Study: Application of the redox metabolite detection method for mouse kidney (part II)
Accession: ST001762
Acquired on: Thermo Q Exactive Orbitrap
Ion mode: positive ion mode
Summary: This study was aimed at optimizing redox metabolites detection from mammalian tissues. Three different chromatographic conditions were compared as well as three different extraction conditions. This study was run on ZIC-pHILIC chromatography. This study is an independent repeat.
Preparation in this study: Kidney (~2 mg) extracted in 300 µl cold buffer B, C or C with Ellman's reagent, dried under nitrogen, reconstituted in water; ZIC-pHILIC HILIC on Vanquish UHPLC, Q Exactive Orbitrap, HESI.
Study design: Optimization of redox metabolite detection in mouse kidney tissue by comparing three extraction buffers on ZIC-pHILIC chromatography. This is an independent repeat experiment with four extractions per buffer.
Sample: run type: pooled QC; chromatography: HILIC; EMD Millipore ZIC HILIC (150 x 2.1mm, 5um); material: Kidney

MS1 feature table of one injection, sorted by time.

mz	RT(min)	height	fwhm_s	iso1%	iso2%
269.160	3.66	1.1e5	33	-	-
160.133	3.69	5.9e5	17	-	-
167.081	3.69	4.1e5	19	-	-
414.141	3.69	2.4e5	26	-	-
154.061	3.69	1.7e5	15	-	-
172.169	3.69	7.9e4	13	-	-
206.084	3.69	7.9e4	14	-	-
224.058	3.69	7.0e4	13	-	-
752.557	3.69	6.9e4	13	-	-
222.079	3.71	3.5e5	25	-	-
846.754	3.71	9.1e4	33	-	-
265.121	3.74	1.0e6	29	-	-
436.931	3.74	9.5e5	45	-	-
306.111	3.74	4.3e5	25	22	-
204.032	3.74	2.0e5	19	-	-
143.107	3.74	1.7e5	71	-	-
240.035	3.74	1.4e5	23	-	-
354.176	3.74	1.2e5	23	-	-
239.148	3.74	1.1e5	10	-	-
250.086	3.74	8.8e4	28	-	-
401.345	3.74	8.6e4	7	-	-
435.939	3.76	1.0e6	45	-	-
420.955	3.76	1.0e6	42	17	-
377.145	3.76	8.0e5	22	22	-
297.144	3.76	7.9e5	35	16	-
488.395	3.76	4.0e5	158	-	-
307.059	3.76	3.7e5	19	-	-
332.206	3.76	1.2e5	41	-	-
357.212	3.76	1.1e5	33	-	-
84.285	3.76	7.1e4	14	-	-
142.086	3.78	3.4e5	20	-	-
90.546	3.78	2.0e5	42	-	-
127.086	3.78	1.7e5	20	-	-
164.970	3.78	1.1e5	35	-	-
162.022	3.78	8.6e4	25	-	-
576.410	3.78	7.9e4	32	-	-
413.968	3.81	5.8e5	22	-	-
414.225	3.81	2.3e5	19	-	-
168.065	3.81	2.0e5	19	-	-
396.979	3.81	2.0e5	22	-	-
813.974	3.81	1.7e5	20	-	-
388.232	3.81	1.5e5	22	-	-
832.904	3.81	1.2e5	45	-	-
283.103	3.81	1.2e5	17	-	-
174.076	3.81	1.1e5	93	-	-
232.138	3.81	1.1e5	19	-	-
131.034	3.83	6.0e5	17	-	-
150.076	3.83	1.0e5	7	-	-
258.080	3.86	7.1e5	23	-	-
169.061	3.86	4.0e5	33	-	-
261.144	3.86	3.2e5	28	-	-
215.066	3.86	1.9e5	13	-	-
221.095	3.86	1.2e5	28	-	-
310.164	3.86	1.0e5	19	-	-
280.129	3.86	9.4e4	26	-	-
371.315	3.86	9.3e4	23	-	-
869.943	3.86	9.3e4	25	-	-
240.101	3.88	6.5e5	19	13	-
444.031	3.88	5.0e5	26	22	-
413.960	3.88	4.0e5	20	-	-
379.971	3.88	2.0e5	33	-	-
134.060	3.88	2.0e5	22	-	-
153.091	3.88	1.2e5	16	-	-
158.117	3.88	1.1e5	19	-	-
438.378	3.88	9.7e4	22	-	-
90.658	3.88	8.5e4	30	-	-
151.116	3.88	8.4e4	16	-	-
814.970	3.88	8.1e4	10	-	-
355.116	3.88	7.2e4	17	-	-
415.038	3.90	1.9e5	16	-	-
414.237	3.90	1.8e5	7	-	-
204.087	3.90	1.7e5	71	-	-
232.166	3.90	1.4e5	16	-	-
413.927	3.90	1.3e5	16	-	-
304.175	3.90	1.3e5	25	-	-
312.129	3.90	1.2e5	17	-	-
255.133	3.90	1.1e5	25	-	-
213.106	3.90	8.4e4	23	-	-
367.005	3.93	6.2e5	7	-	-
118.122	3.93	3.3e5	17	-	-
475.952	3.93	2.5e5	49	-	-
336.023	3.93	1.7e5	17	-	-
232.118	3.93	1.5e5	22	-	-
232.169	3.93	1.2e5	36	-	-
85.028	3.93	1.2e5	17	-	-
275.160	3.93	1.1e5	46	-	-
155.081	3.93	1.1e5	23	-	-
162.099	3.93	9.0e4	25	-	-
183.078	3.93	7.0e4	10	-	-
337.030	3.95	9.2e5	7	14	-
232.149	3.95	4.1e5	17	-	-
391.284	3.95	4.1e5	195	-	-
364.989	3.95	2.9e5	10	-	-
232.142	3.95	2.1e5	22	-	-
274.139	3.95	1.2e5	25	-	-
272.069	3.95	1.1e5	20	-	-
380.964	3.95	1.1e5	28	-	-
532.385	3.95	9.5e4	33	-	-
241.093	3.95	7.5e4	9	-	-
159.149	3.95	7.0e4	17	-	-
417.997	3.98	3.7e5	25	-	-
830.906	3.98	3.6e5	43	-	-
413.779	3.98	3.3e5	23	-	-
103.500	3.98	2.9e5	28	-	-
90.548	3.98	2.7e5	42	-	-
818.930	3.98	2.3e5	41	-	-
89.997	3.98	2.3e5	23	-	-
128.070	3.98	1.8e5	26	-	-
89.995	3.98	1.7e5	23	-	-
403.233	3.98	1.7e5	158	-	-
415.972	3.98	1.6e5	25	-	-
350.986	3.98	1.6e5	20	-	-
146.081	3.98	1.2e5	26	-	-
198.112	3.98	9.9e4	54	-	-
90.108	3.98	8.2e4	13	-	-
282.221	3.98	8.1e4	25	-	-
313.175	3.98	7.4e4	16	-	-
90.659	4.00	8.6e4	30	-	-
350.326	4.00	8.4e4	22	-	-
294.100	4.03	1.1e5	19	-	-
227.102	4.03	1.0e5	23	-	-
143.154	4.03	9.4e4	23	-	-
741.525	4.03	7.8e4	47	-	-
463.146	4.03	6.6e4	19	-	-
212.102	4.05	7.1e5	23	-	-
113.034	4.05	2.0e5	17	-	-
620.436	4.05	7.1e4	20	-	-
491.983	4.07	6.8e5	38	28	-
173.100	4.07	2.5e5	22	-	-
304.150	4.07	9.8e4	13	-	-
261.163	4.07	9.4e4	39	-	-
343.113	4.10	4.4e5	23	18	-
213.087	4.10	1.1e5	43	-	-
253.093	4.10	1.0e5	17	-	-
197.128	4.12	1.3e5	19	-	-
526.249	4.12	1.1e5	13	-	-
192.048	4.12	8.2e4	9	-	-
817.933	4.15	6.2e5	42	-	-
587.021	4.15	5.8e5	19	26	-
730.166	4.15	1.9e5	43	-	-
462.146	4.15	1.7e5	195	-	-
437.934	4.15	1.7e5	43	-	-
174.022	4.15	1.6e5	23	-	-
194.052	4.15	1.3e5	17	-	-
418.949	4.15	1.2e5	7	-	-
74.098	4.15	1.1e5	38	-	-
256.117	4.15	1.1e5	17	-	-
498.346	4.15	1.0e5	20	-	-
317.206	4.15	8.1e4	7	-	-
171.100	4.15	8.1e4	53	-	-
156.065	4.15	7.7e4	16	-	-
219.134	4.17	7.5e5	35	12	-
269.100	4.17	4.9e5	17	-	-
206.048	4.17	4.8e5	22	-	-
234.133	4.17	2.7e5	35	-	-
158.081	4.17	1.6e5	33	-	-
160.097	4.17	1.4e5	20	-	-
226.180	4.17	1.2e5	109	-	-
416.373	4.17	8.8e4	19	-	-
665.289	4.17	8.7e4	12	104	-
670.988	4.19	5.4e5	15	30	22
379.238	4.19	3.6e5	162	-	-
264.107	4.19	3.3e5	23	-	-
311.164	4.19	2.8e5	159	-	-
347.102	4.19	2.0e5	25	-	-
346.222	4.19	2.0e5	54	-	-
489.398	4.19	1.5e5	118	-	-
406.207	4.19	1.0e5	13	-	-
317.149	4.19	1.0e5	67	-	-
901.804	4.19	9.1e4	66	-	-
721.592	4.19	8.5e4	12	-	-
318.227	4.19	8.5e4	26	-	-
282.221	4.19	8.4e4	40	-	-
432.106	4.19	8.3e4	12	-	-
737.578	4.19	6.6e4	7	-	-
88.021	4.22	8.3e5	17	-	-
260.160	4.22	8.2e5	33	-	-
276.180	4.22	7.2e5	23	17	-
172.060	4.22	2.6e5	23	-	-
251.077	4.22	2.0e5	19	-	-
398.977	4.22	2.0e5	26	-	-
245.113	4.22	1.8e5	17	-	-
290.207	4.22	1.6e5	19	-	-
100.076	4.22	1.6e5	77	-	-
252.107	4.22	1.5e5	20	-	-
238.038	4.22	1.5e5	54	-	-
831.907	4.22	1.4e5	43	-	-
191.039	4.22	1.2e5	12	-	-
372.077	4.22	1.0e5	16	-	-
229.957	4.22	9.8e4	19	-	-
200.184	4.22	9.2e4	28	-	-
706.586	4.22	6.6e4	12	-	-
220.027	4.24	6.3e5	39	-	-
836.915	4.24	4.8e5	29	-	-
240.071	4.24	2.9e5	23	-	-
340.102	4.24	1.8e5	28	-	-
193.052	4.24	1.0e5	16	-	-
139.112	4.24	9.9e4	82	-	-
268.084	4.24	9.7e4	13	-	-
155.045	4.24	9.1e4	63	-	-
854.887	4.24	8.6e4	13	-	-
115.964	4.24	7.7e4	47	-	-
135.026	4.24	7.2e4	7	-	-
177.105	4.27	3.7e5	34	-	-
157.170	4.27	3.1e5	57	-	-
383.047	4.27	1.4e5	19	-	-
199.107	4.27	1.2e5	19	-	-
257.989	4.27	1.2e5	17	-	-
496.939	4.27	1.1e5	26	-	-
152.082	4.27	1.1e5	26	-	-
316.150	4.27	1.1e5	32	-	-
600.016	4.27	7.4e4	23	-	-
262.176	4.29	4.5e5	20	-	-
186.076	4.29	3.3e5	44	-	-
157.097	4.29	1.5e5	17	-	-
220.103	4.29	9.1e4	18	-	-
245.026	4.29	8.9e4	12	-	-
261.242	4.29	7.2e4	34	-	-
202.107	4.32	4.5e5	25	-	-
161.056	4.32	1.3e5	13	-	-
273.144	4.34	3.0e5	23	-	-
852.889	4.34	2.4e5	29	-	-
384.031	4.34	1.9e5	31	-	-
318.202	4.34	1.7e5	19	-	-
246.114	4.34	1.6e5	20	-	-
837.919	4.34	1.4e5	32	-	-
838.913	4.34	1.3e5	31	-	-
324.091	4.34	1.2e5	20	-	-
330.102	4.34	1.2e5	16	-	-
160.079	4.34	1.2e5	32	-	-
291.172	4.34	1.1e5	19	-	-
276.126	4.34	1.1e5	29	-	-
474.009	4.34	1.1e5	41	-	-
630.049	4.34	1.0e5	54	-	-
361.207	4.34	9.2e4	19	-	-
243.133	4.34	7.7e4	12	-	-
98.024	4.34	7.4e4	7	-	-
265.175	4.36	3.1e5	19	-	-
184.097	4.36	2.2e5	22	-	-
366.141	4.36	1.5e5	26	-	-
132.065	4.36	1.1e5	42	-	-
255.097	4.36	1.1e5	25	-	-
368.153	4.36	7.0e4	16	-	-
242.099	4.39	6.0e5	19	11	-
456.917	4.39	1.7e5	42	-	-
240.036	4.39	1.5e5	20	-	-
258.108	4.39	1.4e5	22	-	-
140.053	4.39	1.1e5	16	-	-
112.050	4.39	9.9e4	18	-	-
371.315	4.39	8.8e4	85	-	-
90.055	4.39	8.3e4	19	-	-
141.091	4.39	7.3e4	26	-	-
384.222	4.39	6.9e4	13	-	-
369.149	4.41	2.5e5	18	-	-
293.207	4.41	1.6e5	18	-	-
930.847	4.41	1.3e5	53	-	-
438.060	4.41	1.1e5	23	-	-
258.073	4.41	1.0e5	26	-	-
203.052	4.41	9.1e4	13	-	-
169.122	4.41	8.5e4	10	-	-
853.891	4.41	8.5e4	25	-	-
215.102	4.44	1.7e5	34	-	-
928.832	4.44	9.1e4	26	-	-
355.172	4.44	8.1e4	10	-	-
246.144	4.46	1.8e5	103	-	-
136.056	4.46	1.8e5	12	-	-
176.037	4.46	1.3e5	32	-	-
143.081	4.49	5.6e5	21	-	-
130.050	4.49	3.7e5	25	-	-
271.092	4.49	3.3e5	21	-	-
136.067	4.49	2.4e5	16	-	-
904.831	4.49	2.1e5	60	58	-
277.049	4.49	1.8e5	32	-	-
259.201	4.49	1.7e5	35	-	-
335.015	4.49	1.4e5	50	-	-
178.053	4.49	1.2e5	28	-	-
235.074	4.49	1.2e5	22	-	-
136.105	4.49	1.2e5	28	-	-
351.010	4.49	9.0e4	37	-	-
193.002	4.49	7.8e4	18	-	-
74.098	4.49	7.6e4	34	-	-
665.289	4.49	7.0e4	23	-	-
119.035	4.51	2.0e5	19	-	-
209.059	4.51	1.4e5	38	-	-
878.814	4.51	1.3e5	63	66	-
381.187	4.51	1.3e5	25	-	-
408.273	4.51	1.1e5	85	-	-
311.037	4.51	9.7e4	16	-	-
172.080	4.51	8.1e4	25	-	-
309.075	4.51	7.6e4	42	-	-
113.060	4.51	7.3e4	83	-	-
137.059	4.54	6.9e5	18	-	-
360.213	4.54	2.2e5	22	-	-
203.102	4.56	4.8e5	26	-	-
440.943	4.56	3.9e5	44	16	-
297.181	4.56	2.3e5	29	-	-
240.134	4.56	1.2e5	38	-	-
159.149	4.56	8.4e4	93	-	-
573.492	4.56	7.5e4	37	-	-
319.020	4.56	7.0e4	13	-	-
284.196	4.58	7.8e5	62	-	-
457.221	4.58	3.4e5	25	23	-
173.092	4.58	1.8e5	21	-	-
446.121	4.58	1.6e5	23	-	-
168.011	4.58	1.4e5	44	-	-
116.053	4.58	1.1e5	104	-	-
295.059	4.58	8.6e4	19	-	-
804.943	4.58	7.5e4	12	-	-
191.066	4.58	7.4e4	19	-	-
600.520	4.58	7.2e4	23	-	-
217.082	4.61	8.6e5	21	9	-
260.149	4.61	7.0e5	23	14	-
250.038	4.61	2.7e5	23	-	-
199.071	4.61	1.5e5	19	-	-
139.042	4.61	1.4e5	15	-	-
245.059	4.61	1.3e5	48	-	-
412.163	4.61	1.3e5	26	-	-
408.971	4.61	1.2e5	18	-	-
192.087	4.61	1.1e5	47	-	-
235.913	4.61	9.8e4	45	-	-
138.055	4.63	1.7e5	28	-	-
253.093	4.63	8.3e4	13	-	-
192.102	4.63	8.2e4	19	-	-
281.099	4.63	7.5e4	16	-	-
426.358	4.63	7.4e4	15	-	-
168.065	4.63	7.1e4	6	-	-
131.162	4.68	9.1e4	76	-	-
210.134	4.68	7.9e4	16	-	-
115.087	4.68	7.1e4	13	-	-
182.030	4.71	3.4e5	23	-	-
183.078	4.71	8.7e4	53	-	-
156.138	4.71	7.3e4	12	-	-
115.063	4.73	2.3e5	19	-	-
114.062	4.73	1.3e5	16	-	-
136.048	4.73	9.4e4	18	-	-
114.063	4.73	8.6e4	13	-	-
135.080	4.73	7.3e4	32	-	-
488.359	4.73	6.9e4	10	-	-
382.034	4.76	4.1e5	28	-	-
339.141	4.76	1.9e5	13	-	-
245.149	4.76	1.8e5	45	-	-
156.065	4.76	1.5e5	37	-	-
250.110	4.76	1.4e5	25	-	-
344.207	4.76	1.0e5	26	-	-
227.085	4.76	9.9e4	15	-	-
118.086	4.76	8.7e4	31	-	-
465.377	4.76	8.5e4	34	-	-
185.165	4.76	8.1e4	18	-	-
244.190	4.76	7.8e4	28	-	-
227.125	4.78	5.9e5	12	-	-
142.069	4.78	1.9e5	22	-	-
308.619	4.78	1.5e5	31	-	-
251.000	4.78	8.6e4	23	-	-
348.213	4.78	6.9e4	15	-	-
146.117	4.80	5.2e5	23	-	-
285.155	4.80	3.5e5	31	-	-
146.081	4.80	2.0e5	26	-	-
242.222	4.80	1.7e5	66	-	-
180.032	4.80	1.3e5	22	-	-
214.091	4.80	1.3e5	118	-	-
338.034	4.80	1.2e5	62	-	-
215.139	4.80	1.2e5	45	-	-
145.170	4.80	8.3e4	41	-	-
121.966	4.80	7.2e4	64	-	-
226.082	4.83	1.0e6	18	-	-
301.049	4.83	6.9e5	40	-	-
438.093	4.83	4.1e5	22	-	-
166.078	4.83	2.4e5	13	-	-
440.089	4.83	1.4e5	23	-	-
193.083	4.83	1.4e5	19	-	-
285.200	4.83	1.3e5	53	-	-
175.107	4.83	1.2e5	47	-	-
283.129	4.83	1.2e5	31	-	-
415.132	4.83	1.2e5	25	-	-
242.066	4.83	9.4e4	18	-	-
156.029	4.83	9.3e4	29	-	-
340.267	4.83	8.7e4	44	-	-
236.113	4.83	7.6e4	21	-	-
211.180	4.83	6.8e4	13	-	-
371.032	4.85	2.7e5	21	-	-
166.094	4.85	2.5e5	15	-	-
434.146	4.85	2.5e5	23	-	-
419.111	4.85	2.1e5	23	-	-
272.149	4.85	1.3e5	37	-	-
454.067	4.85	1.1e5	26	-	-
120.085	4.85	1.0e5	7	-	-
302.171	4.85	9.5e4	43	-	-
166.097	4.85	8.9e4	19	-	-
319.194	4.85	8.7e4	21	-	-
200.184	4.85	8.7e4	34	-	-
361.139	4.85	8.0e4	22	-	-
131.049	4.88	2.0e5	21	-	-
250.051	4.88	1.0e5	26	-	-
519.114	4.88	8.5e4	10	-	-
271.038	4.88	7.8e4	15	-	-
339.027	4.88	6.6e4	35	-	-
415.098	4.90	7.5e5	25	-	-
308.117	4.90	5.6e5	34	-	-
437.080	4.90	3.9e5	22	-	-
149.060	4.90	3.1e5	21	-	-
